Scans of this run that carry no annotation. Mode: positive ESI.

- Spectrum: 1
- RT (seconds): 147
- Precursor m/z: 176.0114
116.9766/424
125.0110/87
158.0019/1000
176.0107/172

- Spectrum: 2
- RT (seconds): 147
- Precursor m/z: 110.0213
87.0043/286
89.5073/172
98.5126/1000
99.3257/120
110.0210/506

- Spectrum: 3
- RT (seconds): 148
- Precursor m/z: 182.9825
97.9679/150
98.9663/166
109.0257/114
113.9639/94
131.9739/380
141.9601/546
152.0077/116
159.9689/1000
162.9420/49

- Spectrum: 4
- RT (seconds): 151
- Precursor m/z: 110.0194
89.5055/712
89.6793/43
98.5102/1000
99.5304/338

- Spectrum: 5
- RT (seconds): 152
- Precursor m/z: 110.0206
87.0056/372
98.5107/1000
98.6047/45
98.6160/71
98.8542/57
99.0135/264
99.5271/224
108.3882/125

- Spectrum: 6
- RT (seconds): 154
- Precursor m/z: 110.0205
77.0006/754
78.0002/516
98.0139/1000
99.1270/95

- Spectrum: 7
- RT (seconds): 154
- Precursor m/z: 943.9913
278.9779/138
340.9981/181
366.1378/94
421.9317/82
427.0633/119
427.8969/101
484.9538/109
659.8856/109
662.8369/72
677.6335/150
699.9935/140
753.7460/96
809.9841/82
814.9903/131
851.0710/142
903.8445/183
906.2214/119
943.9904/1000

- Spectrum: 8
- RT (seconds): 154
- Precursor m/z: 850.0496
168.0574/122
248.9140/161
257.9539/156
299.9374/144
310.1208/151
459.9922/185
598.7867/101
655.9207/130
676.0159/209
724.5274/153
736.0147/125
746.5378/201
752.1462/106
783.0036/125
804.5911/149
807.9955/1000
809.0018/115
850.0559/144

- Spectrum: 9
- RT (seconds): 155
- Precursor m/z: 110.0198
88.0213/289
90.9487/312
95.9734/197
101.0237/66
110.0195/1000

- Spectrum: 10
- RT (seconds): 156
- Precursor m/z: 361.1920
87.1228/286
156.0120/192
163.0457/251
223.1046/261
225.1078/247
263.0895/237
267.1300/651
268.1273/209
285.1511/293
297.1409/317
299.1596/1000
301.1543/216
314.1524/216
329.1616/199
338.9426/254
344.1733/202
347.1757/261
359.3780/289

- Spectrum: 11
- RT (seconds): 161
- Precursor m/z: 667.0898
209.0997/85
268.9854/96
354.9599/99
366.2135/113
393.9615/80
393.9912/83
411.9882/141
476.9578/96
513.1053/82
558.0188/82
558.8812/121
567.0258/83
573.1560/136
622.0271/1000
623.0278/172
624.0364/121
625.0233/88
664.7758/109

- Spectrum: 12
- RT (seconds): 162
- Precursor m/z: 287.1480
151.0722/1000
164.0785/219
165.0934/301
169.0869/230
195.0978/195
215.2029/192
227.1276/119
236.8690/187
241.0914/249
246.0555/146
257.1339/114
285.1664/154
285.2091/165

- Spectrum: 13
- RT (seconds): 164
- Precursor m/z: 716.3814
185.0957/183
217.0802/199
286.1331/128
298.1718/286
299.1757/114
356.1638/121
383.1550/246
411.2514/246
454.1566/123
473.1541/121
496.2354/215
496.2722/139
500.3086/154
506.1089/137
555.3929/184
609.3213/235
667.3607/139
716.3813/1000

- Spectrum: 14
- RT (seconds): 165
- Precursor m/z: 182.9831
113.9640/564
141.9583/1000
159.9680/891
160.9698/436
177.9803/189
182.9857/169

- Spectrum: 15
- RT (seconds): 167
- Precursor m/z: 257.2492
152.0694/208
153.1306/260
163.0744/562
177.1228/257
193.0385/179
195.0981/214
198.9296/201
207.0960/188
217.0293/260
225.1086/250
239.2167/338
257.2471/1000

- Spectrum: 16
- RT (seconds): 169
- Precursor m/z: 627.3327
220.0301/227
228.1131/305
265.0285/362
283.1313/206
320.0199/326
325.1613/1000
338.9905/163
350.2423/255
410.8906/170
468.2841/234
517.5284/213
518.9820/262
533.1685/216
560.0311/177
561.8138/142
569.0942/199
579.8405/89
607.3284/266

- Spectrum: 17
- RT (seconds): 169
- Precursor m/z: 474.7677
211.1470/395
219.1496/208
228.1215/226
247.1438/343
262.0987/223
279.1337/1000
292.1713/301
311.1695/250
321.0307/214
326.2879/229
347.1277/232
418.2185/271
441.2166/229
445.9922/211
460.2678/310
461.2535/220
466.2556/241
474.7658/232

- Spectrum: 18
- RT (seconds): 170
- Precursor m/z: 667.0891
208.0925/104
288.0498/91
341.1905/102
370.9483/102
374.8799/134
418.0601/166
467.0677/110
480.9977/133
513.7583/85
520.1949/75
595.9409/86
603.9504/86
606.8768/94
621.9484/70
622.0317/1000
622.2397/80
622.8831/78
623.0263/240

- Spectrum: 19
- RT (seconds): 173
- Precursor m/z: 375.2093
163.0715/923
165.0873/199
177.0881/539
195.0987/294
206.0727/175
207.1001/615
208.0958/115
209.1007/151
235.1009/167
267.1294/1000
283.1561/253
285.1391/411
311.1508/187
313.1736/117
314.1590/234
343.1876/446
344.1868/151
361.1939/634

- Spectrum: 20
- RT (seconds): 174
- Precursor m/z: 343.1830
163.0723/1000
165.0852/518
192.0952/124
195.0709/137
195.0940/772
197.8911/135
207.0942/426
226.0463/148
239.1277/146
245.0648/135
267.1297/846
282.1254/133
283.1104/135
283.1450/217
283.2539/148
325.1105/163
341.2649/156
343.1842/287

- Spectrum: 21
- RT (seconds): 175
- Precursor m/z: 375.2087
163.0711/511
165.0883/489
177.0890/140
195.0979/303
206.0772/152
207.0988/316
239.1224/133
267.1308/1000
268.1352/239
271.1494/104
279.1298/86
283.1505/468
285.1481/163
286.1601/103
311.1606/239
314.1616/113
343.1829/688
361.1965/266

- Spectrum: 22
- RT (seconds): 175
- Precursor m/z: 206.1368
143.9946/200
184.9659/170
187.1143/123
187.9400/144
188.1276/233
206.1364/1000

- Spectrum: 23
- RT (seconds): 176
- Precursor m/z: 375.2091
163.0726/1000
165.0872/166
177.0876/550
178.0931/103
195.0970/417
206.0779/193
207.0962/465
208.0963/133
235.1022/110
239.1241/259
267.1314/980
271.1488/102
282.1314/85
283.1530/231
285.1419/293
314.1543/186
343.1837/609
361.1950/330

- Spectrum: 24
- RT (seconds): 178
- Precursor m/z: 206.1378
102.0540/112
146.9734/162
170.1188/40
206.1362/1000

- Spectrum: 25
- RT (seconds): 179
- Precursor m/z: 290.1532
89.0404/500
117.0555/199
165.0923/115
179.1105/78
186.0459/146
187.0476/154
210.1602/129
217.1364/141
227.1160/301
228.1165/154
240.1182/168
256.1854/66
257.1001/100
273.1284/549
274.1245/170
290.1573/1000

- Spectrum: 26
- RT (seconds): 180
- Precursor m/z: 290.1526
114.0424/85
174.0774/52
191.1764/38
200.9900/43
210.1626/132
210.2105/13
227.1191/351
228.1202/146
228.7430/42
229.7693/55
244.1355/63
247.2075/46
256.1641/46
257.1698/41
273.1283/147
274.1287/43
275.1189/26
290.1532/1000

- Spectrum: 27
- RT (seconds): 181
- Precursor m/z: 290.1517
86.0943/127
96.9238/119
114.0334/178
131.0670/174
195.0974/155
210.1596/242
227.1251/127
229.0990/157
233.0249/85
273.1285/452
273.1540/168
274.0961/40
290.1516/1000

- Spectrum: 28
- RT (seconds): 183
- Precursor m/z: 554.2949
167.1198/125
195.1125/390
220.1479/130
228.1266/176
247.1431/369
279.1329/165
292.1669/414
295.2092/130
376.1826/214
377.1974/206
389.2154/319
409.2331/136
422.2258/133
431.2346/1000
437.2561/114
441.2671/173
486.2822/396
519.2874/138

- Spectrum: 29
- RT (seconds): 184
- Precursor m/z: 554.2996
120.0857/145
195.1109/236
219.1468/410
247.1427/473
279.1318/350
292.1617/179
293.1710/182
340.6931/221
340.7104/201
344.1965/148
366.7047/151
367.2087/176
376.1870/312
389.2220/165
431.2249/1000
431.7248/818
432.2339/467
473.2429/155

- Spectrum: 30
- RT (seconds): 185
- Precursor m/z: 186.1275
113.0896/482
143.0850/285
145.9277/352
146.1048/98
163.0019/658
163.0543/83
163.0927/378
163.1178/1000
167.1005/399
168.0954/653

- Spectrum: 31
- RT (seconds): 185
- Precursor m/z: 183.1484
92.0857/49
97.9642/87
99.9463/56
99.9662/72
100.0870/30
113.0591/115
123.0757/55
141.9626/93
142.9615/67
156.1371/1000
158.9451/93
159.9676/407
160.9797/189
161.9801/109
177.9810/72
178.0089/52
183.1473/537

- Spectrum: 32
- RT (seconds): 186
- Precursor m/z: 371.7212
86.0946/398
106.0495/1000
165.0880/159
183.1429/398
185.1655/159
187.1039/588
190.0915/138
195.1487/144
211.1182/238
211.1417/324
215.1026/418
216.0879/161
219.1395/240
240.0555/174
256.1785/142
310.2064/172
329.9029/140
365.2156/147

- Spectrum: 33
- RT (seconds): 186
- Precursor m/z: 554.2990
167.1205/288
195.1171/449
219.1472/462
220.1523/218
228.1211/229
234.0146/207
292.1675/261
361.2175/229
376.1868/419
386.2246/239
388.6693/253
389.2168/417
416.8725/314
431.2330/1000
431.7268/382
432.2278/365
496.2565/218
503.6570/220

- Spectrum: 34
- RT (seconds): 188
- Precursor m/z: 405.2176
83.0173/343
163.0749/993
165.0871/756
199.0600/286
207.1023/357
208.1354/251
223.1078/314
253.1368/318
254.0965/272
267.1309/565
267.1842/339
281.1374/261
284.1456/417
285.1426/873
286.1406/413
311.1717/357
331.1854/452
343.1833/1000

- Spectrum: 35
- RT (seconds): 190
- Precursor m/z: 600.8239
116.0696/1000
212.1041/459
229.1317/318
244.1220/311
253.1156/360
286.2035/307
292.1689/396
325.1806/427
333.6784/413
410.2101/364
472.2549/594
498.2487/520
503.7731/459
529.2888/311
535.2767/371
543.2908/520
586.3415/396
600.8290/643

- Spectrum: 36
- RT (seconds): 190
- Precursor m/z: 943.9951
311.9001/173
314.7965/147
363.1812/314
433.2188/183
510.6759/179
519.1041/154
560.2417/224
572.0626/160
600.6995/157
638.6429/144
641.3036/212
661.9568/144
704.5348/237
817.8709/189
824.9540/112
898.6943/141
914.7081/122
943.9908/1000

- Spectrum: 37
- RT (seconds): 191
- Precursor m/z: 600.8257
116.0698/1000
126.0547/177
172.1062/330
189.0613/185
324.1685/244
325.1879/312
358.1853/214
414.1898/185
427.2272/232
472.2496/462
473.2678/230
479.2750/183
543.2851/257
543.8199/198
569.3059/226
570.3061/191
586.3296/202
600.8271/316

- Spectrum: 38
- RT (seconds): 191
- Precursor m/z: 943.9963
228.1204/238
411.0658/385
428.2207/422
490.7200/606
509.8304/807
516.7487/422
542.8843/550
569.1471/514
605.9142/1000
628.8702/385
659.9354/404
680.8532/339
759.8440/248
763.4493/541
767.0480/486
768.9598/615
846.9277/404
906.0268/294

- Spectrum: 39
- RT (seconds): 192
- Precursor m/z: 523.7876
116.0672/390
120.0812/207
143.1166/193
163.1468/227
278.9137/210
292.1638/197
309.2030/333
318.1842/1000
323.1674/433
324.1743/280
366.3475/307
399.0937/320
415.2455/280
438.8253/380
466.2386/217
480.1638/227
485.0528/207
517.2736/243

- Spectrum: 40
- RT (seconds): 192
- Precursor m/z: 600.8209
116.0714/1000
226.1219/498
279.1774/376
285.1634/313
323.1674/603
329.1090/279
382.2092/282
419.8007/303
438.2317/509
444.2636/369
454.2469/338
472.2522/902
473.2649/355
479.2716/446
479.7871/324
503.7877/286
517.2761/345
543.3026/498

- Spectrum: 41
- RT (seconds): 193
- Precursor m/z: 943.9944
228.1215/163
236.0151/261
256.1166/222
522.6472/243
616.8345/191
620.7698/151
648.7500/151
651.2225/206
661.9974/274
668.8312/182
725.7979/197
760.6909/157
761.9489/231
762.6700/203
783.6412/178
792.4850/151
882.5684/178
943.9984/1000

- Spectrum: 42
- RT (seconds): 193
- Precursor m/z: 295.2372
123.1125/265
169.0473/134
169.1055/170
181.0809/147
188.1251/263
217.1895/200
222.1527/299
232.0810/29
295.2378/1000

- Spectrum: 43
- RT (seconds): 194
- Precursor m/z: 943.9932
138.0550/225
245.2299/256
267.1357/225
293.2033/165
320.0594/312
336.3686/291
361.1091/249
456.9189/175
551.4302/256
568.7009/249
643.8318/256
671.8179/158
715.8279/319
812.7284/256
819.3195/333
837.3892/284
858.4246/179
943.9867/1000

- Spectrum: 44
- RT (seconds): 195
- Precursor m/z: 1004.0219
229.1243/151
242.9816/168
475.9644/83
520.6881/98
547.1086/149
645.7169/75
712.8646/136
716.7021/188
764.6367/115
799.8287/96
854.5452/128
855.1246/87
898.9086/113
943.9991/1000
944.9904/143
945.0482/81
953.2961/124
968.8766/126

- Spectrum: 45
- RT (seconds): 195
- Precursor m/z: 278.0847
103.0560/163
104.0619/83
166.0705/128
167.0168/282
168.0139/99
169.0232/102
170.0980/83
178.0761/119
197.0940/212
197.1213/103
199.1045/80
237.0325/71
239.0146/91
250.9131/88
261.0598/652
262.0568/99
263.0524/105
278.0873/1000

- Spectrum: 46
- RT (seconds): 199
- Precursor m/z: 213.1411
96.0361/150
127.0259/126
129.0428/185
131.0281/93
143.9913/161
153.0881/141
195.0516/133
195.1290/246
196.1347/83
213.1413/1000

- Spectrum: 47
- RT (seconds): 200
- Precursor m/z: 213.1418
111.0341/95
129.0421/85
136.9544/117
140.0283/32
145.0450/85
195.1314/141
197.1170/85
213.1439/1000

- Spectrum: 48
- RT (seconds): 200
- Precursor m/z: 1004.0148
308.0868/170
333.0555/276
357.0379/124
554.9030/198
643.9134/164
648.9060/124
698.1339/230
719.7956/144
783.8712/129
801.9677/141
830.1594/121
847.7002/121
860.1860/227
877.9892/115
889.8558/273
943.9958/1000
944.9918/164
967.7242/101

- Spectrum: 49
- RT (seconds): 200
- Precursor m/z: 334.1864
149.0667/69
163.0722/1000
164.0728/97
164.8717/80
165.0833/77
166.0828/97
177.0894/103
195.0952/214
207.0960/138
225.1076/672
226.1444/84
239.1239/209
301.1602/336
301.2096/84
302.1402/104
302.1584/89
317.2820/68
319.1705/68

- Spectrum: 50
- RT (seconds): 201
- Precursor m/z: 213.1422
107.0873/126
127.0291/70
187.0021/205
195.1283/209
197.1074/178
213.1401/1000

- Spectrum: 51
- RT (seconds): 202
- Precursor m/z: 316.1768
110.0510/49
155.1144/55
163.0713/1000
164.0738/61
165.0909/48
167.0181/49
177.0858/171
178.0873/96
179.1058/43
207.0994/48
209.1125/53
216.0448/47
236.9726/53
239.1236/442
239.1894/53
240.1229/61
257.1399/44
314.0893/59

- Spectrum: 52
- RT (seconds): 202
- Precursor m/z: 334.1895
150.9636/71
163.0733/1000
174.9515/62
186.1120/63
195.0932/132
196.1004/85
207.0979/142
209.1156/62
212.9592/62
225.1090/859
226.1203/132
227.0298/64
239.1261/230
271.1496/166
293.1246/63
295.2017/69
301.1583/260
302.1599/124

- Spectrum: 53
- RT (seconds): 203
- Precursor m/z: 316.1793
98.9896/51
149.0592/35
152.0345/51
158.0036/56
163.0207/41
163.0724/1000
164.0752/41
177.0886/204
178.0912/32
181.1152/46
182.9456/64
207.0831/52
209.1095/108
233.2286/69
239.1252/748
240.1315/193
283.1596/89
299.1619/39

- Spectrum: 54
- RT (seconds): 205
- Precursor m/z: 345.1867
93.0680/36
163.0702/345
177.0872/401
178.0893/91
197.0473/82
207.0968/1000
208.1023/292
239.1253/394
269.1338/300
270.1299/78
283.1538/179
285.1560/84
302.9449/67
315.1746/216
321.0118/90

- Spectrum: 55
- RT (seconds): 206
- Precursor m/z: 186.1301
114.0944/278
127.0898/325
145.1076/646
153.9571/387
158.1175/410
163.1152/1000
163.1414/71
163.9437/255
164.1194/302
181.1144/514

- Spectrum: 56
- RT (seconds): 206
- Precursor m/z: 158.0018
106.9935/358
107.9955/242
116.9758/487
117.9381/212
124.9987/70
131.0513/285
158.0024/1000

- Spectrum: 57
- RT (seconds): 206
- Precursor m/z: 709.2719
244.1335/124
250.8950/37
277.8620/37
284.1006/124
333.0597/67
337.1620/798
355.0373/120
399.1964/1000
400.2043/187
432.8285/191
435.0222/193
442.0051/43
515.3800/157
540.7253/151
622.0161/55
645.2253/33

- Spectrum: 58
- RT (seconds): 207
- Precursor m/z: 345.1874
150.0741/77
163.0732/375
164.0766/74
177.0889/899
187.0210/81
193.0622/78
193.0796/81
207.0962/1000
208.1114/79
219.9082/91
239.1242/192
240.1281/229
253.1449/76
269.1344/377
270.1526/91
283.1521/324
323.6914/98
343.2403/110

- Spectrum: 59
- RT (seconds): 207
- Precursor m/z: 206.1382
84.9588/295
102.0572/179
161.0990/182
177.0827/437
184.9658/145
188.1283/142
206.1409/1000

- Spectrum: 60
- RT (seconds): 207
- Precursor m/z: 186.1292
89.0313/139
118.0001/174
127.0908/130
142.0866/135
145.1031/145
162.8882/38
163.1148/1000
165.1063/151
180.1066/113

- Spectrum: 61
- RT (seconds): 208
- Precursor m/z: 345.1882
119.0493/189
163.0739/1000
177.0855/813
178.0920/196
187.0213/340
193.0825/318
207.0965/363
208.0982/200
209.1057/158
239.1360/151
240.1246/172
263.0282/238
269.1385/559
283.1469/255
287.9785/191
289.0259/160
301.9461/283
343.1716/163

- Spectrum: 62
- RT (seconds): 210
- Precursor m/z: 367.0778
80.9455/354
123.9653/53
139.0224/1000
140.0211/325
182.0251/321
202.0884/142
212.0546/394
283.2605/394
295.1486/175
317.0197/268
319.1336/211
363.2370/289
365.1360/183
367.0754/976

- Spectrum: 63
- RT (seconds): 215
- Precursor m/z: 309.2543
111.1215/140
117.9957/199
162.9996/190
163.8746/118
236.1622/47
241.8849/108
249.1465/185
253.8727/39
263.1827/167
267.1171/126
286.1262/167
292.2026/111
309.2574/1000

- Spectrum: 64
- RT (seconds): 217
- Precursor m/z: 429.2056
190.0487/389
196.0821/200
240.9342/278
275.0254/128
294.1416/228
299.1032/219
314.8880/150
350.8037/189
359.2412/106
367.1758/1000
368.1732/144
372.1624/153
394.0398/36
429.2046/189

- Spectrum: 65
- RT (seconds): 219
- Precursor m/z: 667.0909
235.1331/113
337.1588/65
338.0102/48
341.2431/129
363.1776/111
390.1443/95
473.9813/141
477.9728/147
486.2698/133
502.1028/75
535.6960/67
539.9953/103
542.9518/204
621.9477/169
622.0347/1000
623.0311/69
652.1033/107

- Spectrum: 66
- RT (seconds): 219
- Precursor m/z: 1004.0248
140.0651/118
256.1035/153
269.1610/101
332.1683/219
445.9883/155
458.1515/120
519.9085/106
551.9434/124
634.8242/108
688.2427/139
780.5786/110
881.4560/151
943.9938/1000
944.0955/106
944.9114/114
945.9986/182
968.8376/106
1002.0165/151

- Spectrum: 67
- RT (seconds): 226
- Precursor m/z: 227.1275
123.0801/725
145.9283/352
149.0717/297
149.0961/275
166.1278/157
169.0915/390
184.9715/237
185.1232/403
211.1281/415
227.1309/1000

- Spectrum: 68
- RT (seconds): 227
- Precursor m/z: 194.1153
135.0430/285
136.0702/307
148.0851/189
152.0771/237
176.0842/319
194.1174/1000

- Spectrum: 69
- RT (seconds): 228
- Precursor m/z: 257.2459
125.0965/183
132.1057/323
167.0235/221
239.1573/279
241.1615/160
257.2490/1000

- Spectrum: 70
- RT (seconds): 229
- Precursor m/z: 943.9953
132.9830/86
335.1899/65
482.2161/135
546.6933/58
554.9647/94
565.8337/60
604.3354/67
644.0042/70
686.4611/82
701.9658/69
702.7035/55
784.5693/88
826.0673/64
842.6513/61
853.6526/55
891.9397/55
924.7626/49
943.9935/1000

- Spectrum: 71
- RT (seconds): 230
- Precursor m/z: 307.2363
111.1210/116
123.1182/32
163.0009/112
174.1052/65
189.0854/86
192.0897/64
210.8736/93
217.9187/52
223.1172/160
224.0916/57
234.1472/467
245.0793/117
271.1971/65
289.0262/106
289.2761/104
307.2387/1000

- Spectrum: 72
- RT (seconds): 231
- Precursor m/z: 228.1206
169.0802/353
174.8786/183
186.9429/486
189.0041/330
191.1110/523
195.1584/440
207.0442/427
228.1235/1000

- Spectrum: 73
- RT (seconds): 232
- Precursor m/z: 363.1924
125.0253/262
162.0902/291
169.1922/153
174.1073/196
177.0920/138
182.9926/233
184.0976/206
232.0771/225
252.8740/228
276.1235/220
301.1607/164
319.0858/153
321.0309/209
321.1778/1000
322.1903/169
323.1842/193
331.1726/212
346.1879/151

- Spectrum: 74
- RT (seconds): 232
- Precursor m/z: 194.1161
135.0438/395
135.0804/156
152.0477/143
194.1191/1000

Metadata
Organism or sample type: Homo sapiens
Mass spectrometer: maXis
Preparation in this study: Saliva extracted with methanol-water (4:1); reverse-phase C18 LC-MS/MS, positive electrospray ionisation, maXis QTOF; features processed with MZmine2 and GNPS.
Dentition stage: Mixed
Clinical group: healthy, caries free
Material: saliva
Method: C18 reverse phase, ESI positive, maXis
Extract: methanol-water (4:1)
Study: Children Saliva
Tags: Saliva Childhood Caries Health
MassIVE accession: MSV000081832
